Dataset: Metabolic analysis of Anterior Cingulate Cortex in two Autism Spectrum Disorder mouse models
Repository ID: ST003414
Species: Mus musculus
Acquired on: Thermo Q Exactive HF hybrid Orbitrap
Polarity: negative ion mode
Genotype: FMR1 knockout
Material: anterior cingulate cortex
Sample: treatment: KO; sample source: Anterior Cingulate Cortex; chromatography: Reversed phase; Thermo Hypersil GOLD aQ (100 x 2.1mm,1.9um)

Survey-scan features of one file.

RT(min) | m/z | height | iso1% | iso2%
13.11 | 175.063 | 1.0e5 | - | -
13.12 | 305.050 | 1.2e6 | - | -
13.12 | 177.056 | 5.1e5 | - | -
13.12 | 191.072 | 4.4e5 | - | -
13.12 | 336.227 | 1.7e5 | - | -
13.13 | 374.292 | 3.5e5 | - | -
13.13 | 215.166 | 1.1e5 | - | -
13.13 | 222.023 | 2.3e5 | - | -
13.13 | 350.053 | 1.7e5 | - | -
13.13 | 331.046 | 1.3e5 | - | -
13.14 | 287.224 | 1.7e5 | - | -
13.14 | 367.163 | 1.1e5 | - | -
13.15 | 308.041 | 2.4e5 | - | -
13.15 | 309.208 | 1.8e5 | - | -
13.15 | 413.199 | 1.2e5 | - | -
13.15 | 243.197 | 7.1e5 | 15 | -
13.16 | 313.079 | 1.1e6 | - | -
13.16 | 314.079 | 2.3e5 | - | -
13.16 | 115.917 | 1.7e5 | - | -
13.16 | 315.076 | 1.5e5 | - | -
13.17 | 131.014 | 6.1e5 | - | -
13.17 | 297.048 | 5.0e5 | - | -
13.17 | 163.040 | 4.6e5 | - | -
13.17 | 115.944 | 3.4e5 | - | -
13.17 | 151.020 | 2.6e5 | - | -
13.17 | 116.952 | 1.8e5 | - | -
13.17 | 584.265 | 1.1e5 | - | -
13.17 | 160.973 | 1.1e5 | - | -
13.19 | 197.155 | 8.1e5 | 13 | -
13.20 | 115.916 | 1.8e5 | - | -
13.21 | 384.313 | 7.3e5 | 21 | -
13.21 | 296.224 | 2.4e5 | 18 | -
13.21 | 150.024 | 2.0e5 | - | -
13.21 | 257.213 | 1.2e5 | - | -
13.21 | 307.159 | 1.1e5 | - | -
13.22 | 255.197 | 3.3e5 | 20 | -
13.22 | 115.899 | 3.3e5 | - | -
13.22 | 116.907 | 1.7e5 | - | -
13.22 | 335.192 | 1.5e5 | - | -
13.22 | 325.170 | 1.4e5 | - | -
13.22 | 345.151 | 1.3e5 | - | -
13.22 | 303.183 | 1.2e5 | - | -
13.22 | 303.057 | 1.2e5 | - | -
13.23 | 115.944 | 2.9e5 | - | -
13.23 | 277.181 | 1.1e5 | - | -
13.23 | 297.208 | 1.4e5 | - | -
13.25 | 244.028 | 1.1e5 | - | -
13.25 | 115.923 | 3.9e5 | - | -
13.25 | 116.931 | 2.0e5 | - | -
13.25 | 325.239 | 1.5e5 | - | -
13.26 | 229.182 | 2.7e5 | - | -
13.28 | 160.939 | 2.5e5 | - | -
13.28 | 538.259 | 1.7e5 | - | -
13.28 | 308.224 | 1.3e5 | - | -
13.28 | 290.031 | 1.0e5 | - | -
13.29 | 279.197 | 2.4e5 | - | -
13.29 | 381.074 | 1.2e5 | - | -
13.30 | 285.208 | 1.1e6 | 15 | -
13.30 | 372.276 | 3.9e5 | 25 | -
13.30 | 115.943 | 3.4e5 | 12 | -
13.30 | 381.349 | 1.4e5 | - | -
13.30 | 256.193 | 1.3e5 | - | -
13.31 | 130.018 | 4.8e5 | - | -
13.31 | 320.232 | 1.7e5 | - | -
13.31 | 312.255 | 1.6e5 | - | -
13.31 | 415.261 | 1.5e5 | - | -
13.31 | 314.271 | 1.3e5 | - | -
13.31 | 374.292 | 4.9e5 | 22 | -
13.31 | 283.138 | 1.8e5 | - | -
13.31 | 279.046 | 1.2e5 | - | -
13.33 | 292.229 | 5.1e5 | - | -
13.33 | 352.250 | 2.3e5 | 31 | -
13.33 | 287.224 | 1.1e6 | 16 | -
13.34 | 598.347 | 2.2e5 | 33 | -
13.34 | 247.171 | 2.0e5 | - | -
13.34 | 339.255 | 1.0e5 | - | -
13.35 | 335.224 | 9.3e5 | 24 | -
13.35 | 144.033 | 2.0e5 | - | -
13.36 | 214.860 | 6.8e5 | - | -
13.36 | 386.329 | 3.5e5 | - | -
13.36 | 257.213 | 1.9e5 | - | -
13.36 | 291.197 | 1.5e5 | - | -
13.36 | 309.038 | 1.5e5 | - | -
13.36 | 339.236 | 1.0e5 | - | -
13.36 | 516.274 | 2.2e5 | 29 | -
13.36 | 272.232 | 2.0e5 | - | -
13.36 | 281.213 | 1.4e5 | - | -
13.37 | 540.275 | 4.9e5 | 31 | -
13.37 | 267.197 | 3.4e5 | - | -
13.37 | 197.023 | 2.1e5 | - | -
13.37 | 293.213 | 1.1e6 | 23 | -
13.37 | 304.053 | 5.0e5 | - | -
13.37 | 265.031 | 4.6e5 | - | -
13.37 | 333.154 | 2.1e5 | 28 | -
13.40 | 116.952 | 1.6e5 | - | -
13.41 | 363.255 | 2.0e5 | 30 | -
13.41 | 115.899 | 3.1e5 | - | -
13.41 | 307.229 | 2.3e5 | - | -
13.41 | 401.303 | 2.0e5 | - | -
13.41 | 556.269 | 1.0e5 | - | -
